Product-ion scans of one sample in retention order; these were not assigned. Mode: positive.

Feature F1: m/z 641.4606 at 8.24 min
[141.090, 51]
[204.133, 80]
[233.175, 56]
[235.153, 39]
[262.263, 94]
[293.876, 39]
[328.838, 45]
[331.167, 62]
[338.857, 90]
[369.855, 98]
[400.991, 34]
[427.256, 40]
[451.743, 50]
[471.346, 54]
[483.190, 68]
[550.760, 43]
[575.478, 49]
[604.735, 51]
[605.731, 70]
[638.430, 51]
[639.525, 64]
[641.456, 999]

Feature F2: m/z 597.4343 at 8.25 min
[349.715, 90]
[461.258, 76]
[471.154, 17]
[488.702, 80]
[536.767, 51]
[568.392, 67]
[594.368, 54]
[594.567, 112]
[595.334, 72]
[595.424, 55]
[597.432, 999]

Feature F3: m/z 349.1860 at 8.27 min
[138.052, 70]
[245.089, 91]
[299.272, 17]
[313.301, 121]
[331.301, 364]
[347.167, 125]
[347.295, 88]
[349.184, 999]

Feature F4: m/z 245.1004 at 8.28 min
[104.101, 55]
[116.966, 296]
[124.085, 252]
[135.160, 349]
[175.010, 260]
[200.133, 177]
[202.931, 205]
[203.133, 252]
[220.914, 180]
[221.152, 238]
[243.111, 180]
[245.097, 999]

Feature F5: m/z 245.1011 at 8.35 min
[124.084, 245]
[221.953, 122]
[228.933, 112]
[245.098, 999]

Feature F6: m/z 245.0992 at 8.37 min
[173.038, 207]
[177.077, 100]
[245.099, 999]

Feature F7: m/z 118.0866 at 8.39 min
[79.001, 356]
[118.089, 999]

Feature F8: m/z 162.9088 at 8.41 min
[152.790, 76]
[162.906, 999]

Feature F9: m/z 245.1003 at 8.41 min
[124.090, 447]
[199.995, 54]
[238.913, 101]
[245.097, 999]

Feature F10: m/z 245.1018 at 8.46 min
[165.215, 43]
[220.903, 96]
[245.103, 999]

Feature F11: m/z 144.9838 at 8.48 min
[103.954, 248]
[121.967, 485]
[122.000, 50]
[144.986, 999]

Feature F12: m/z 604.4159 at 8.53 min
[319.906, 119]
[338.848, 184]
[340.867, 97]
[398.981, 104]
[411.300, 95]
[421.230, 51]
[444.766, 136]
[456.769, 82]
[457.314, 176]
[472.768, 100]
[482.537, 125]
[496.829, 85]
[521.782, 47]
[543.794, 64]
[548.846, 178]
[560.734, 80]
[561.741, 97]
[601.455, 571]
[601.506, 256]
[601.936, 136]
[602.463, 783]
[604.418, 999]

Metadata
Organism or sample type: Homo sapiens
Mass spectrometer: maXis
Sample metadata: extract: ethanol-water 1:1; material: facial skin swab; clinical group: healthy; method: C18 reverse phase, ESI positive, maXis
Title: Shiseido skin samples
Repository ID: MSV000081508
